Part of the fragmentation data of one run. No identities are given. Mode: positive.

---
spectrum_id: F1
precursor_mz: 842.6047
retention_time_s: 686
x: [135.0078, 158.9656, 160.9755, 200.8999, 200.9572, 211.0338, 226.9503, 227.9517, 228.9558, 270.9676, 294.9408, 295.9410, 298.0195, 305.1678, 336.9199, 362.8549, 362.9198, 364.9029, 430.8604, 430.9170, 435.0888, 498.9120, 706.2847, 706.3771, 706.4394, 706.6269, 707.3497, 707.6285, 708.6351, 709.5928, 709.6342]
rel_int: [2, 6, 1, 1, 3, 1, 35, 2, 1, 1, 3, 1, 2, 1, 2, 1, 7, 2, 2, 5, 2, 2, 2, 2, 4, 100, 2, 51, 12, 1, 2]

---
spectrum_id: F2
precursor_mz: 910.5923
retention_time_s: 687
x: [158.9658, 159.1470, 160.9650, 226.9512, 227.9170, 227.9541, 228.9547, 259.0514, 270.0132, 294.9357, 297.9903, 362.8747, 362.9241, 363.9258, 430.8737, 430.9189, 498.8952, 706.5289, 706.6068, 707.6270, 708.5757, 708.6660, 728.5994]
rel_int: [49, 2, 2, 100, 2, 6, 2, 1, 1, 5, 2, 3, 14, 2, 6, 9, 2, 3, 14, 7, 2, 2, 2]

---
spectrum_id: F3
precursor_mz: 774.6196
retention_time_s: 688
x: [158.9662, 200.9541, 226.9527, 227.9536, 270.9813, 294.9330, 298.0313, 302.2154, 362.2624, 362.9022, 362.9322, 364.9312, 394.2507, 430.9105, 705.5723, 706.3020, 706.6306, 707.4472, 707.4966, 707.6326, 708.6367, 709.6432, 728.5749, 728.6116, 729.6374]
rel_int: [4, 2, 23, 1, 2, 2, 1, 1, 2, 2, 3, 1, 2, 2, 1, 1, 100, 2, 4, 50, 11, 3, 2, 4, 1]

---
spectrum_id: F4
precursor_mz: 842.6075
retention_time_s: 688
x: [158.9649, 226.9521, 227.9491, 228.9434, 270.9685, 294.9327, 301.1235, 312.0522, 336.9364, 362.9116, 363.9331, 430.8560, 430.9104, 431.9146, 566.8731, 706.3892, 706.4559, 706.6313, 707.4102, 707.4975, 707.6302, 708.6395, 709.5491, 709.6514]
rel_int: [8, 25, 2, 1, 1, 4, 1, 1, 3, 6, 1, 2, 4, 2, 1, 2, 3, 100, 2, 5, 39, 13, 1, 2]

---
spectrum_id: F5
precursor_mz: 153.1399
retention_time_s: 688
x: [96.0839, 98.0835, 99.0900, 111.0953, 125.0677, 125.1092, 137.1189, 153.1411]
rel_int: [7, 4, 5, 9, 4, 14, 4, 100]

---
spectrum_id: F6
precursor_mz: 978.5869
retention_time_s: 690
x: [158.9312, 158.9651, 159.9695, 226.8404, 226.8701, 226.9525, 227.9539, 228.9541, 231.0386, 294.9355, 299.1212, 336.9228, 362.9268, 363.9273, 430.3272, 430.9193, 431.8038, 498.8851, 499.8759, 500.8549, 566.8782, 568.8682, 634.8803, 706.5253, 706.6306, 707.6334, 708.5720, 708.6199, 728.6090, 729.6281, 913.7480]
rel_int: [2, 33, 1, 1, 2, 100, 4, 2, 1, 13, 1, 2, 8, 2, 1, 10, 1, 3, 1, 2, 1, 1, 1, 2, 20, 7, 1, 2, 3, 3, 1]

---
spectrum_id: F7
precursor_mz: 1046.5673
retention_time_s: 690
x: [158.9328, 158.9661, 159.9703, 226.8973, 226.9522, 227.9266, 227.9586, 228.9575, 290.9335, 294.9427, 362.8644, 362.9293, 430.9128, 431.9093, 433.9231, 460.8641, 498.8169, 498.9038, 499.9051, 502.9219, 505.8565, 566.8897, 678.9117, 702.8613, 706.6268, 707.6415, 728.6522, 838.8523, 912.7363]
rel_int: [1, 17, 2, 5, 100, 2, 8, 2, 1, 5, 1, 14, 4, 1, 1, 1, 1, 3, 1, 1, 1, 3, 1, 2, 3, 5, 1, 1, 2]

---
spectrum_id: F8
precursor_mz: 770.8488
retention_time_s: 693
x: [158.9649, 159.9687, 226.8877, 226.9519, 227.9561, 228.9538, 230.9273, 249.0738, 268.9342, 294.9359, 362.2434, 362.9240, 363.9316, 429.3336, 430.9098, 432.9202, 494.2599, 498.8968, 704.6475, 706.5442, 706.6274, 707.5619, 707.6281, 728.6228]
rel_int: [15, 1, 2, 100, 4, 2, 1, 1, 1, 7, 1, 11, 1, 2, 5, 1, 2, 2, 1, 6, 44, 1, 6, 2]

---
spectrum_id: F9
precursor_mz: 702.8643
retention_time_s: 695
x: [136.9803, 158.9652, 159.9789, 162.0509, 200.9547, 226.9515, 227.9525, 228.9577, 294.9388, 362.9241, 363.9334, 430.8934, 430.9226, 499.9712]
rel_int: [1, 26, 2, 2, 1, 100, 4, 1, 6, 8, 1, 1, 2, 1]

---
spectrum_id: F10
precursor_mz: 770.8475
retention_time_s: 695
x: [158.9645, 226.9522, 227.9541, 294.9382, 362.9226, 363.2672, 363.9210, 430.9019, 437.0664, 495.2833, 498.8787, 498.9095, 706.4703, 706.5261, 706.6285, 707.5857, 707.6235, 728.6063, 729.6199]
rel_int: [16, 100, 3, 6, 17, 1, 1, 5, 1, 2, 1, 2, 2, 6, 27, 3, 4, 1, 1]

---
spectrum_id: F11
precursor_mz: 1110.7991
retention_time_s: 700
x: [150.9667, 158.9689, 226.9514, 227.9484, 270.9243, 294.9369, 340.9509, 362.8514, 362.9248, 363.9305, 430.9096, 431.9074, 494.3085, 498.8808, 499.8974, 566.8917, 634.8804, 702.7299, 702.8519, 770.8543, 838.8460]
rel_int: [4, 18, 100, 4, 3, 23, 3, 6, 46, 10, 68, 4, 4, 14, 3, 25, 13, 5, 9, 11, 8]

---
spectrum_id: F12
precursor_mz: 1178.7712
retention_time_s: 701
x: [158.9622, 226.9110, 226.9499, 227.9438, 228.9594, 270.9744, 285.9214, 294.9358, 362.9203, 430.8228, 430.9051, 431.8297, 465.1805, 480.9106, 494.9062, 495.2989, 498.9011, 500.8612, 500.9090, 532.9725, 566.7556, 566.8873, 567.8972, 634.8547, 634.8823, 635.7760, 702.8478, 706.6318, 719.8282, 770.8291, 770.8873, 838.8554, 839.7986, 906.7432, 906.8447]
rel_int: [22, 16, 100, 6, 7, 6, 6, 19, 62, 8, 64, 6, 8, 6, 6, 5, 41, 7, 6, 5, 6, 39, 6, 22, 22, 5, 28, 8, 6, 11, 8, 15, 6, 5, 6]

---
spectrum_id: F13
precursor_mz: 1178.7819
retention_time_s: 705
x: [135.0029, 158.9628, 222.9738, 226.9522, 227.9535, 270.9692, 294.9397, 362.9269, 364.9412, 430.8340, 430.9176, 431.9279, 447.9075, 498.9074, 499.9119, 500.9137, 564.9620, 566.8870, 567.8949, 568.9750, 583.8622, 630.2581, 634.8314, 634.8768, 636.8624, 702.8672, 770.8506, 838.8472, 902.7070, 906.8323]
rel_int: [5, 16, 4, 100, 9, 6, 5, 46, 6, 7, 45, 8, 6, 26, 6, 6, 6, 32, 5, 4, 4, 9, 7, 13, 8, 27, 12, 6, 5, 5]

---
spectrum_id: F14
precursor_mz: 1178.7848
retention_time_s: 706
x: [158.9464, 158.9667, 226.9533, 294.9255, 336.9186, 362.9313, 363.9419, 376.1615, 403.9197, 430.8036, 430.8592, 430.9142, 431.9297, 468.8935, 472.9236, 495.2954, 498.8286, 498.9038, 501.9590, 562.8906, 566.8915, 567.8926, 634.8749, 702.8634, 760.8333, 770.8369, 838.8422, 906.8515]
rel_int: [6, 8, 100, 9, 9, 54, 6, 5, 5, 10, 14, 71, 6, 5, 6, 9, 8, 61, 7, 7, 40, 6, 21, 22, 6, 20, 12, 5]

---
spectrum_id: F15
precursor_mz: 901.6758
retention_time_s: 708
x: [158.9654, 176.0654, 200.9472, 218.9400, 226.9028, 226.9537, 228.9465, 243.9099, 250.1725, 270.9800, 277.1980, 294.9009, 294.9336, 311.9230, 336.9094, 362.9275, 423.8970, 430.9214, 491.9404, 494.2862, 495.2908, 498.9077, 630.2601, 652.0101, 697.0250, 838.8459, 901.6699]
rel_int: [14, 8, 12, 6, 8, 100, 5, 6, 7, 14, 5, 5, 8, 6, 7, 21, 7, 18, 6, 13, 9, 12, 14, 5, 5, 5, 25]

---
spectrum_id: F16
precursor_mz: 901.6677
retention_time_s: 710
x: [135.0097, 158.9626, 175.0345, 216.9212, 226.8685, 226.9503, 270.9793, 292.9369, 294.0050, 294.9174, 294.9380, 352.8719, 362.9278, 421.9059, 428.9330, 430.8741, 430.9128, 443.9309, 474.9134, 494.2848, 498.8590, 602.8510, 630.1973, 630.2501, 751.6549, 901.6628]
rel_int: [8, 20, 6, 12, 6, 100, 12, 6, 6, 5, 10, 6, 32, 5, 6, 7, 31, 5, 7, 16, 7, 6, 5, 12, 6, 42]

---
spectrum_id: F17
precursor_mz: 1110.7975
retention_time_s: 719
x: [135.0042, 158.9686, 216.9267, 226.8995, 226.9520, 227.9601, 270.9926, 284.9342, 294.9368, 309.1922, 360.9465, 362.9235, 364.9228, 404.9264, 430.9113, 431.9242, 433.9937, 464.9045, 465.0390, 494.2458, 494.2821, 498.9047, 511.8563, 566.8920, 634.8792, 702.8687, 770.8557, 773.9055, 838.8082, 1042.8062]
rel_int: [5, 23, 5, 9, 57, 8, 5, 4, 15, 4, 4, 46, 6, 5, 100, 9, 4, 4, 4, 5, 4, 35, 4, 28, 26, 13, 14, 4, 6, 4]

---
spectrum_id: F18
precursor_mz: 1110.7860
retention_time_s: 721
x: [158.9630, 226.9542, 270.9857, 294.9354, 352.1924, 362.9289, 363.9255, 430.8449, 430.9113, 431.9242, 432.9360, 437.1855, 447.8896, 498.9040, 499.9550, 510.9587, 515.8513, 566.8614, 566.8970, 567.8743, 634.8755, 702.8165, 702.8661, 703.8762, 769.8593, 770.8547, 906.8331]
rel_int: [12, 100, 6, 22, 5, 59, 6, 14, 94, 7, 8, 7, 5, 55, 6, 5, 5, 20, 20, 9, 19, 8, 16, 8, 5, 8, 6]

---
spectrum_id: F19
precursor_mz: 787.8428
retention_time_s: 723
x: [158.9678, 175.0431, 175.9547, 176.0644, 200.9407, 226.9049, 226.9517, 242.9322, 243.8963, 243.9401, 244.9577, 244.9832, 270.9590, 294.9454, 310.9126, 311.9239, 336.9266, 362.9328, 379.9045, 406.9280, 430.9146, 447.8985, 472.8999, 486.1386, 486.2618, 719.5971, 720.6448, 721.5584, 721.6499]
rel_int: [21, 5, 8, 9, 9, 5, 100, 5, 4, 16, 5, 5, 7, 9, 5, 7, 6, 5, 6, 4, 6, 6, 4, 5, 5, 7, 26, 4, 8]

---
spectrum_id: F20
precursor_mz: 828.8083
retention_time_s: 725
x: [135.0085, 158.9639, 200.9513, 216.9227, 218.9209, 226.8974, 226.9500, 270.9728, 284.9797, 294.9486, 302.9293, 336.9370, 352.8972, 353.8440, 362.8995, 362.9262, 420.8611, 420.8935, 422.8810, 430.9056, 490.8726, 547.0354, 556.7905, 622.2289, 688.6122, 689.6414, 690.6586, 691.5765]
rel_int: [6, 15, 12, 29, 12, 5, 100, 8, 5, 7, 5, 5, 5, 4, 6, 7, 11, 9, 5, 4, 6, 5, 5, 5, 5, 5, 6, 5]

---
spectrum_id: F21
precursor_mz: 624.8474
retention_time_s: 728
x: [125.9897, 128.9266, 135.0045, 158.9663, 200.9529, 215.9877, 216.9194, 217.9477, 218.9120, 226.9523, 248.9975, 270.9345, 291.9112, 301.1941, 311.2913, 331.9481, 351.9695, 393.9460, 393.9797, 413.9720, 455.9888, 477.9558, 477.9963, 540.0118, 541.0126, 558.0198, 559.0183, 621.8440, 621.8804, 622.0304, 622.9583, 623.0292]
rel_int: [5, 4, 4, 29, 30, 4, 31, 5, 6, 45, 4, 3, 4, 4, 4, 4, 5, 6, 4, 6, 8, 9, 9, 21, 4, 4, 4, 4, 4, 100, 3, 27]

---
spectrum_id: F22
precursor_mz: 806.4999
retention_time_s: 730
x: [107.9659, 135.0037, 142.9397, 148.0024, 158.9648, 184.0753, 184.8810, 200.9550, 226.9476, 243.9478, 249.8658, 259.9155, 270.9779, 336.9229, 362.9180, 379.9138, 404.9110, 430.8839, 430.9158, 526.2584, 527.2571, 528.2582, 806.4965]
rel_int: [7, 5, 10, 10, 15, 22, 5, 20, 54, 10, 4, 7, 6, 5, 6, 6, 6, 4, 6, 100, 31, 18, 63]

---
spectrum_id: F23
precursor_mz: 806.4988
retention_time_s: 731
x: [142.9392, 148.0040, 158.9664, 184.0758, 200.9556, 216.9307, 226.9516, 263.9134, 264.2560, 264.9164, 294.9370, 336.9292, 362.9344, 364.9256, 378.9083, 379.0804, 394.8891, 396.8981, 430.9146, 463.1995, 486.2476, 498.8660, 522.2162, 524.1975, 524.2511, 525.2184, 525.2490, 526.1052, 526.2570, 527.2545, 528.2657, 640.7593, 722.5436, 790.5179, 806.4970]
rel_int: [16, 8, 16, 25, 13, 6, 62, 5, 5, 5, 10, 23, 14, 5, 10, 5, 5, 5, 13, 5, 7, 5, 6, 5, 5, 5, 10, 8, 70, 38, 11, 5, 5, 5, 100]

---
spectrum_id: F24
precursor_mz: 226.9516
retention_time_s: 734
x: [162.9468, 162.9963, 164.9928, 172.9816, 186.0061, 213.0966]
rel_int: [5, 100, 30, 12, 4, 6]

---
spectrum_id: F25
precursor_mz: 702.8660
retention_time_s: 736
x: [158.9665, 226.9528, 227.9566, 294.9376, 362.9265, 430.9178]
rel_int: [19, 100, 4, 4, 14, 4]

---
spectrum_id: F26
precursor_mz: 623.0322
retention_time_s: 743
x: [125.9964, 185.9400, 186.9610, 204.9823, 206.9728, 248.9805, 269.9441, 274.9217, 280.8914, 289.9384, 290.9304, 309.9518, 329.9608, 331.9486, 333.9504, 350.9350, 351.9471, 353.9559, 371.9783, 373.9492, 393.9643, 411.9755, 413.9747, 414.9686, 415.9563, 416.9593, 455.9808, 457.9782, 475.9922, 477.9857, 478.9839, 540.0039, 541.0098, 558.0166, 559.0065, 623.0333]
rel_int: [5, 4, 5, 5, 6, 4, 4, 5, 6, 6, 5, 9, 6, 11, 5, 5, 5, 6, 6, 5, 22, 5, 19, 7, 15, 10, 20, 5, 20, 50, 6, 100, 10, 38, 5, 78]

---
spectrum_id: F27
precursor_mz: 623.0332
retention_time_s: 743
x: [101.9970, 125.9921, 167.9986, 204.9768, 267.9427, 269.9250, 274.9254, 287.9438, 289.9481, 290.9209, 309.9460, 311.9295, 329.9467, 331.9166, 331.9518, 349.9733, 351.9639, 353.9606, 371.9669, 373.9618, 391.9565, 393.9693, 395.9668, 413.9771, 414.9765, 415.9764, 455.9845, 457.9832, 475.9939, 477.9835, 478.9898, 540.0090, 541.0068, 558.0088, 559.0224, 623.0345]
rel_int: [5, 5, 5, 9, 5, 5, 5, 6, 8, 9, 9, 5, 11, 5, 14, 5, 15, 10, 5, 8, 5, 31, 5, 26, 5, 15, 22, 8, 24, 45, 8, 100, 13, 29, 5, 76]

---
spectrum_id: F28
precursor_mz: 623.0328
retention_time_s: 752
x: [125.9926, 247.9333, 274.9318, 287.9437, 289.9362, 290.9184, 291.9401, 292.9249, 329.9591, 331.9532, 332.9421, 351.9539, 352.9514, 353.9489, 373.9551, 393.9673, 413.9770, 415.9702, 416.9579, 455.9877, 457.9863, 475.9928, 477.9913, 478.9893, 540.0063, 541.0025, 558.0150, 559.0103, 602.0259, 623.0339]
rel_int: [4, 5, 4, 5, 7, 5, 6, 4, 6, 10, 4, 6, 4, 4, 5, 23, 18, 19, 5, 28, 11, 23, 41, 10, 100, 11, 40, 6, 5, 99]

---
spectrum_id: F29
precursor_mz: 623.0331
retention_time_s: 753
x: [204.9783, 248.9853, 269.9387, 274.9276, 287.9484, 289.9414, 291.9398, 311.9460, 329.9589, 331.9550, 333.9470, 349.9627, 351.9608, 352.9461, 353.9431, 373.9560, 391.9778, 393.9700, 394.9748, 395.9696, 411.9778, 413.9734, 415.9651, 416.9603, 455.9889, 457.9836, 475.9935, 477.8932, 477.9903, 478.9860, 520.0078, 540.0054, 541.0117, 558.0175, 559.0217, 623.0341]
rel_int: [4, 5, 5, 4, 7, 13, 6, 6, 5, 17, 6, 6, 8, 5, 4, 4, 5, 28, 4, 4, 5, 15, 19, 6, 21, 8, 29, 4, 45, 6, 4, 100, 15, 35, 4, 100]

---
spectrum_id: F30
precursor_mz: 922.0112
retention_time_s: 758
x: [301.1450, 350.2162, 507.8306, 573.3591, 573.9124, 622.0214, 623.0433, 789.9788, 922.0206]
rel_int: [16, 5, 6, 6, 5, 8, 6, 5, 100]

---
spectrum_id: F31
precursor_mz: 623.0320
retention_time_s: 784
x: [125.9961, 287.9448, 289.9437, 290.9330, 291.9401, 329.9604, 331.9542, 351.9586, 352.9404, 353.9578, 373.9663, 391.9721, 393.9723, 395.9715, 413.9763, 415.9731, 416.9518, 455.9872, 457.9903, 475.9933, 477.9862, 478.9813, 540.0051, 541.0048, 558.0185, 559.0173, 623.0322]
rel_int: [4, 5, 9, 3, 4, 5, 13, 9, 3, 7, 7, 4, 25, 5, 16, 12, 3, 21, 5, 23, 40, 6, 100, 11, 36, 4, 87]

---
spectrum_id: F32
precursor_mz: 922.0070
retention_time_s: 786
x: [181.0219, 280.9258, 301.1216, 495.7746, 645.0487, 678.9421, 707.0255, 922.0168]
rel_int: [3, 3, 7, 3, 3, 3, 3, 100]

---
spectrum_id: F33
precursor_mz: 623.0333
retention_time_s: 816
x: [125.9930, 247.9327, 269.9384, 274.9331, 287.9450, 289.9384, 290.9288, 291.9409, 292.9240, 309.9511, 311.9471, 329.9561, 331.9536, 333.9500, 351.9584, 353.9589, 373.9665, 391.9792, 393.9694, 395.9716, 411.9845, 413.9765, 415.9719, 416.9637, 455.9846, 457.9850, 475.9921, 477.9899, 478.9848, 540.0058, 541.0098, 558.0174, 559.0221, 623.0312]
rel_int: [6, 4, 4, 4, 5, 8, 5, 5, 3, 4, 4, 4, 12, 5, 9, 5, 5, 3, 25, 5, 4, 18, 16, 5, 20, 8, 23, 41, 5, 100, 12, 36, 4, 83]

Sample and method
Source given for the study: animalia
MS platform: maXis
Preparation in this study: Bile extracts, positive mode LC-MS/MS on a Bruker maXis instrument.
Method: positive mode LC-MS/MS, maXis
Material: bile
Data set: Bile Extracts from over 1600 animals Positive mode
